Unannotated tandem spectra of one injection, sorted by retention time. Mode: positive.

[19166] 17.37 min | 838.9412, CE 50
BEGIN PEAKS
110.0714|100
120.0812|61
126.0928|28
129.1022|61
136.0759|31
138.0583|28
183.0363|26
END PEAKS

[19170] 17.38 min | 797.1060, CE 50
BEGIN PEAKS
467.1867|51
553.3130|50
637.3386|49
654.3626|90
655.3644|55
656.3726|49
749.4398|36
767.4357|100
768.4495|52
772.4290|65
END PEAKS

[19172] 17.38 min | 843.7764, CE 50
BEGIN PEAKS
583.6184|76
767.4376|100
END PEAKS

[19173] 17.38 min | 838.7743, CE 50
BEGIN PEAKS
110.0715|100
120.0813|34
129.1022|33
165.0242|29
456.6660|31
678.1603|29
END PEAKS

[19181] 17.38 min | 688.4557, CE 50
BEGIN PEAKS
84.0809|88
86.0962|45
98.0603|30
110.0715|100
120.0815|67
END PEAKS

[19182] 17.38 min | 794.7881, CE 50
BEGIN PEAKS
94.6244|96
211.6406|58
228.4259|100
440.8395|64
592.2812|70
END PEAKS

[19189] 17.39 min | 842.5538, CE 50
BEGIN PEAKS
842.2907|100
857.0891|85
END PEAKS

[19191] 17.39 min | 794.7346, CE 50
BEGIN PEAKS
87.2902|91
109.7967|86
112.8999|100
186.1597|98
617.7646|89
END PEAKS

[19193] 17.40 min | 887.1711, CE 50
BEGIN PEAKS
110.0714|100
120.0811|53
160.0860|43
238.0769|38
246.7325|35
602.8354|42
END PEAKS

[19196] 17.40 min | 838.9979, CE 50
BEGIN PEAKS
91.0224|35
110.0715|100
120.0810|54
129.1029|38
483.7076|36
550.5400|38
END PEAKS

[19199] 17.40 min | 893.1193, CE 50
BEGIN PEAKS
553.3112|78
561.8080|64
767.4576|100
END PEAKS

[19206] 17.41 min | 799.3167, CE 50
BEGIN PEAKS
536.3792|92
610.8895|100
END PEAKS

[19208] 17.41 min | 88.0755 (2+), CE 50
BEGIN PEAKS
43.0179|22
43.0542|9
70.0651|59
75.2257|8
88.0756|100
112.2763|7
END PEAKS

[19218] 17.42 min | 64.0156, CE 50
BEGIN PEAKS
45.8472|100
49.9997|100
END PEAKS

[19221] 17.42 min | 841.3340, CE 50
BEGIN PEAKS
467.1847|39
553.3137|59
654.3557|92
655.3586|33
656.3680|32
767.4417|100
768.4446|45
772.4304|52
795.4030|30
820.4858|32
END PEAKS

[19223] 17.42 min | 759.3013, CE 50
BEGIN PEAKS
646.2690|100
END PEAKS

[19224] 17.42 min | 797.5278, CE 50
BEGIN PEAKS
467.1894|53
538.2324|34
553.3101|61
654.3549|86
693.3802|60
767.4476|100
END PEAKS

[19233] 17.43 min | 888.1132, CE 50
BEGIN PEAKS
95.7669|43
95.8831|43
107.3140|52
110.0714|100
299.6833|45
END PEAKS

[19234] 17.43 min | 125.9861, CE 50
BEGIN PEAKS
49.7633|33
50.6450|41
80.8309|39
93.3799|41
108.0446|100
END PEAKS

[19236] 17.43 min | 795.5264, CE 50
BEGIN PEAKS
96.3242|91
102.0327|85
128.6753|100
159.6600|90
167.9532|86
224.7202|82
END PEAKS

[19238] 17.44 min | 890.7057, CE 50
BEGIN PEAKS
467.1895|33
546.2560|24
553.3053|46
654.3602|71
656.3691|23
767.4427|100
772.4206|35
773.4297|28
820.4752|26
866.5059|33
END PEAKS

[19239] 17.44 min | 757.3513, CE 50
BEGIN PEAKS
558.8204|79
755.5490|100
END PEAKS

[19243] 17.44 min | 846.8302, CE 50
BEGIN PEAKS
410.8167|100
END PEAKS

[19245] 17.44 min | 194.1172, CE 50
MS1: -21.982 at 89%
BEGIN PEAKS
58.0653|28
107.0493|23
135.0437|100
194.1180|49
END PEAKS

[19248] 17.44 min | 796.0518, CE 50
BEGIN PEAKS
84.0808|92
94.8786|48
110.0712|100
120.0809|54
249.1692|56
405.2938|58
END PEAKS

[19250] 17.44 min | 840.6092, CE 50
BEGIN PEAKS
654.3580|100
767.4493|52
821.2206|56
END PEAKS

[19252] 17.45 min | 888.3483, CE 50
BEGIN PEAKS
96.5339|37
110.0714|100
118.5019|41
156.3997|42
181.6032|37
214.8384|44
228.4346|53
530.9551|40
END PEAKS

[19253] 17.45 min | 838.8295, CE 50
BEGIN PEAKS
88.1607|31
94.1579|46
97.8575|37
110.0715|100
119.2829|31
159.2084|33
END PEAKS

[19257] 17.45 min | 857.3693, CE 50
BEGIN PEAKS
453.8173|100
768.1543|90
END PEAKS

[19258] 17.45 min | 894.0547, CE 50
BEGIN PEAKS
680.5804|100
END PEAKS

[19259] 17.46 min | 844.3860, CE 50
BEGIN PEAKS
573.2333|98
581.1888|96
607.6729|97
608.8124|100
END PEAKS

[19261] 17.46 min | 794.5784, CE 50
BEGIN PEAKS
89.8644|94
126.1371|100
367.9189|98
462.1830|93
637.9604|90
END PEAKS

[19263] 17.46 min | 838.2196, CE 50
BEGIN PEAKS
110.0707|100
154.9182|64
227.9980|64
228.2255|66
460.2927|69
558.0594|85
END PEAKS

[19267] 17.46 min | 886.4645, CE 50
BEGIN PEAKS
110.0712|100
120.9784|45
131.1451|49
168.1145|52
172.0884|48
198.1764|54
395.0879|49
END PEAKS

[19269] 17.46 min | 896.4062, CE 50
BEGIN PEAKS
800.0484|100
877.9631|89
END PEAKS

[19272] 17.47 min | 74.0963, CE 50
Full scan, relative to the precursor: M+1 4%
BEGIN PEAKS
46.0650|11
74.0963|100
END PEAKS

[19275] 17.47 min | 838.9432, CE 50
BEGIN PEAKS
105.0021|73
110.0712|100
214.8923|78
295.1956|79
END PEAKS

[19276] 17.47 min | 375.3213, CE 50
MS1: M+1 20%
BEGIN PEAKS
64.0928|100
96.2840|87
216.2368|87
269.9643|90
END PEAKS

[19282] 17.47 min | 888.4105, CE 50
BEGIN PEAKS
110.0712|100
211.1244|58
224.1700|60
469.9605|65
803.3209|81
END PEAKS

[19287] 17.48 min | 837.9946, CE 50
BEGIN PEAKS
196.9129|92
196.9419|99
396.2233|95
398.4112|97
510.7367|100
END PEAKS

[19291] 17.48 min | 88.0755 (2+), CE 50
BEGIN PEAKS
43.0178|29
55.8029|7
64.5642|6
70.0651|49
82.1030|6
88.0755|100
95.9189|8
149.4768|6
162.1995|6
END PEAKS

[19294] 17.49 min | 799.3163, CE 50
BEGIN PEAKS
453.9838|100
510.9555|98
END PEAKS

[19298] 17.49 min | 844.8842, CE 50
BEGIN PEAKS
420.4574|83
434.4307|74
539.2017|74
637.4062|74
672.6038|78
707.2477|90
714.6003|74
715.3478|100
762.9214|85
780.1914|90
END PEAKS

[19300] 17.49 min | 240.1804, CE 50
BEGIN PEAKS
53.9586|90
71.1323|93
95.4361|100
121.9179|82
125.7498|86
END PEAKS

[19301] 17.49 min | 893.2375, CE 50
BEGIN PEAKS
416.5976|86
433.6244|84
470.0938|84
494.5078|90
524.4771|84
533.7810|86
566.0540|88
586.3248|100
709.2304|88
730.4631|91
END PEAKS

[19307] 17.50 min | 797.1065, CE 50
BEGIN PEAKS
488.9197|69
654.3632|89
767.4399|100
END PEAKS

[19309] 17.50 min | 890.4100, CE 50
BEGIN PEAKS
481.2938|38
534.7949|43
553.3046|50
564.1313|44
564.2438|39
654.3505|82
749.4391|43
767.4467|100
768.4570|48
END PEAKS

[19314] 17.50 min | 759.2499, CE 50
BEGIN PEAKS
84.0807|62
86.0965|51
110.0715|100
120.0810|57
END PEAKS

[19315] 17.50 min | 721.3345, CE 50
BEGIN PEAKS
418.1116|100
424.4143|79
431.1385|80
442.5033|81
456.0238|81
502.5720|86
507.8750|86
612.8423|82
635.2275|80
682.2553|92
END PEAKS

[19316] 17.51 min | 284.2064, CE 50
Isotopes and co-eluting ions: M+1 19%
BEGIN PEAKS
58.1754|96
92.4921|88
200.1153|80
216.9737|100
END PEAKS

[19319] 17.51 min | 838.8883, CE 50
BEGIN PEAKS
93.9359|100
273.0882|96
399.7698|90
529.4938|99
END PEAKS

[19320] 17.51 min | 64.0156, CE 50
BEGIN PEAKS
44.1352|100
44.5490|81
END PEAKS

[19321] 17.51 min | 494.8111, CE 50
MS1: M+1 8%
BEGIN PEAKS
80.7234|95
151.3255|100
END PEAKS

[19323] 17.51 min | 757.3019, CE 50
BEGIN PEAKS
426.3022|94
451.9231|94
467.1750|88
636.3394|87
704.9125|100
END PEAKS

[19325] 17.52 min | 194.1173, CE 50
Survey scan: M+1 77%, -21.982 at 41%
BEGIN PEAKS
58.0653|30
81.8917|12
107.0491|21
135.0440|100
194.1179|73
END PEAKS

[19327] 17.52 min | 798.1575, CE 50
BEGIN PEAKS
84.0808|40
86.0960|49
110.0717|100
279.7512|36
539.4660|35
540.7325|34
697.9152|35
766.7593|36
END PEAKS

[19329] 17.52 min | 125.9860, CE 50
BEGIN PEAKS
67.9423|61
85.0230|59
108.0443|100
END PEAKS

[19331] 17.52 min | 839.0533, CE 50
BEGIN PEAKS
101.2080|77
120.6882|83
126.1967|79
127.2166|76
200.7387|100
222.5076|91
228.4212|97
267.9255|80
END PEAKS

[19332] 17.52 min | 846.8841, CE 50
BEGIN PEAKS
94.0580|23
94.0795|29
101.9513|23
110.0713|100
123.9948|20
129.1032|26
290.1066|21
END PEAKS

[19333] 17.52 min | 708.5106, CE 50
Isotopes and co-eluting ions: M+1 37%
BEGIN PEAKS
142.0667|16
258.8788|18
327.0783|68
383.1409|65
439.2038|69
495.2679|73
551.3291|100
566.0541|16
573.8449|16
607.3942|32
END PEAKS

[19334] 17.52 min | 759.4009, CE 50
BEGIN PEAKS
84.0807|54
86.0962|47
110.0712|100
162.8302|34
201.7664|34
END PEAKS

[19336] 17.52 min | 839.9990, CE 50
BEGIN PEAKS
193.2861|70
224.5582|74
228.4291|100
234.4380|81
788.4111|85
END PEAKS

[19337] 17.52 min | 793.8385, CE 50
BEGIN PEAKS
104.9930|75
134.3781|78
143.3828|66
228.4136|100
228.4388|99
380.8754|68
END PEAKS

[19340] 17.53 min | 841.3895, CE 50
BEGIN PEAKS
481.8518|64
654.3575|79
767.4488|100
772.4348|70
END PEAKS

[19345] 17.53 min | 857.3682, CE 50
BEGIN PEAKS
467.9120|89
712.7740|100
END PEAKS

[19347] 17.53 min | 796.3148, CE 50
BEGIN PEAKS
84.0807|44
86.0960|41
110.0714|100
120.0812|28
129.1031|27
END PEAKS

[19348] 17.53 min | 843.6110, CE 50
BEGIN PEAKS
703.6797|100
END PEAKS

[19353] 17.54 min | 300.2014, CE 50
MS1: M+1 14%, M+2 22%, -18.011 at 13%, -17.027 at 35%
BEGIN PEAKS
96.2655|81
113.0505|73
149.3522|100
195.3588|84
282.0919|72
296.4311|81
END PEAKS

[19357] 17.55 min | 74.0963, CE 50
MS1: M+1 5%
BEGIN PEAKS
46.0651|11
74.0964|100
END PEAKS

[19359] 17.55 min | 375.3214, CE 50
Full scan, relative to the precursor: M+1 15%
BEGIN PEAKS
60.3435|87
63.8920|100
69.1750|88
153.5953|98
END PEAKS

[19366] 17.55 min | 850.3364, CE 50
BEGIN PEAKS
110.0714|100
126.7187|41
180.6641|37
320.6841|38
END PEAKS

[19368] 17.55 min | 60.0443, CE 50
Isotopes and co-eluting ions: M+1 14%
BEGIN PEAKS
42.0338|2
43.0178|34
60.0443|100
END PEAKS

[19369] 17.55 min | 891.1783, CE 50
BEGIN PEAKS
464.1117|97
488.9961|100
END PEAKS

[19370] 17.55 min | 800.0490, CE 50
BEGIN PEAKS
107.1196|64
110.0715|100
382.4521|75
486.6551|70
623.2154|62
643.2026|73
END PEAKS

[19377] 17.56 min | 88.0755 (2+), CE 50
BEGIN PEAKS
41.9110|7
43.0178|27
44.4096|7
54.6091|6
70.0650|60
75.3286|5
88.0755|100
94.1001|6
115.2936|6
END PEAKS

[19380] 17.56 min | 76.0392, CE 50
BEGIN PEAKS
76.0394|100
76.1032|49
END PEAKS

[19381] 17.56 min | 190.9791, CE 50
BEGIN PEAKS
49.1686|37
90.1532|36
105.9628|100
138.7332|39
END PEAKS

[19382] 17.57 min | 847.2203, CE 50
BEGIN PEAKS
110.0715|100
830.6329|52
END PEAKS

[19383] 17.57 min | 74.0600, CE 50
BEGIN PEAKS
46.0651|100
END PEAKS

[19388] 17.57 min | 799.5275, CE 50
BEGIN PEAKS
415.7537|79
509.4224|88
542.8795|76
548.8917|100
598.9209|88
653.1904|81
674.8351|90
694.4493|90
752.9959|79
761.4622|83
END PEAKS

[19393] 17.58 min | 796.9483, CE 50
BEGIN PEAKS
967.5240|93
1199.1151|100
END PEAKS

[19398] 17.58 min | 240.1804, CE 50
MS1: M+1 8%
BEGIN PEAKS
73.3530|86
131.2200|76
193.4736|88
196.6043|78
207.5270|87
232.6341|100
END PEAKS

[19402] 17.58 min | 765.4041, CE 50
BEGIN PEAKS
93.1376|100
160.8055|95
237.0118|97
251.6612|89
553.2734|94
END PEAKS

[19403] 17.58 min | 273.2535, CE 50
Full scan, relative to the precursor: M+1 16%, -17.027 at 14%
BEGIN PEAKS
167.0729|89
173.1498|65
180.0799|100
END PEAKS

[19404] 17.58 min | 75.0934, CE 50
BEGIN PEAKS
44.0686|20
46.0650|77
47.0622|22
47.0683|100
48.0798|21
52.8720|19
59.0313|22
END PEAKS

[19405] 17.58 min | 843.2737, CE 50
BEGIN PEAKS
110.0713|100
232.0359|55
352.0872|48
574.6342|54
787.4968|55
END PEAKS

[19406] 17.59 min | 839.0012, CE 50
BEGIN PEAKS
94.3456|100
191.5507|99
257.6795|81
END PEAKS

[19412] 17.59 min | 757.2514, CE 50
BEGIN PEAKS
529.7157|100
END PEAKS

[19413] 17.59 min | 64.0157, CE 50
BEGIN PEAKS
46.4420|100
47.7279|78
61.1786|86
END PEAKS

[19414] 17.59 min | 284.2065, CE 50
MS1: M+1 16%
BEGIN PEAKS
50.6399|95
52.8290|93
54.8418|91
55.9092|100
58.9903|88
68.6697|82
189.9743|93
256.6693|92
END PEAKS

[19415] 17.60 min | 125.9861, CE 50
BEGIN PEAKS
41.7699|63
50.3621|73
52.5244|62
57.7728|61
71.7230|63
74.9067|70
106.6739|68
108.0448|100
120.4502|58
END PEAKS

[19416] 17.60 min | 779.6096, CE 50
BEGIN PEAKS
413.6242|100
499.0952|96
END PEAKS

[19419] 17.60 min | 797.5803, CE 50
BEGIN PEAKS
629.7285|81
707.4532|100
END PEAKS

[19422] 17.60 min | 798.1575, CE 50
BEGIN PEAKS
84.0805|70
110.0714|100
127.0106|75
423.7998|78
656.6832|79
END PEAKS

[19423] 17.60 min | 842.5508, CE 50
BEGIN PEAKS
94.3686|61
108.5588|47
110.0713|100
140.5378|59
736.5129|52
END PEAKS

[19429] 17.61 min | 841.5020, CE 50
BEGIN PEAKS
1425.2605|84
2264.4260|100
END PEAKS

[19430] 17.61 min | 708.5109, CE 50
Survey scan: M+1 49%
BEGIN PEAKS
220.8678|15
251.0450|18
276.8748|16
327.0788|65
383.1407|79
439.2024|66
470.7551|18
495.2637|100
551.3261|73
607.3896|50
END PEAKS

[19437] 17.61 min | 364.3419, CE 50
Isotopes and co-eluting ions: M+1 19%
BEGIN PEAKS
56.3487|82
67.4221|84
115.0675|87
123.9568|75
159.7072|100
END PEAKS

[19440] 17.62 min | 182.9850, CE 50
BEGIN PEAKS
42.1813|87
78.1413|74
81.4411|96
93.8836|72
101.7369|84
113.9636|100
END PEAKS

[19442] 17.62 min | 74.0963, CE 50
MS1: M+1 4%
BEGIN PEAKS
46.0650|11
74.0964|100
END PEAKS

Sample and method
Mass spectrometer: Thermo Orbitrap Exploris 240
Run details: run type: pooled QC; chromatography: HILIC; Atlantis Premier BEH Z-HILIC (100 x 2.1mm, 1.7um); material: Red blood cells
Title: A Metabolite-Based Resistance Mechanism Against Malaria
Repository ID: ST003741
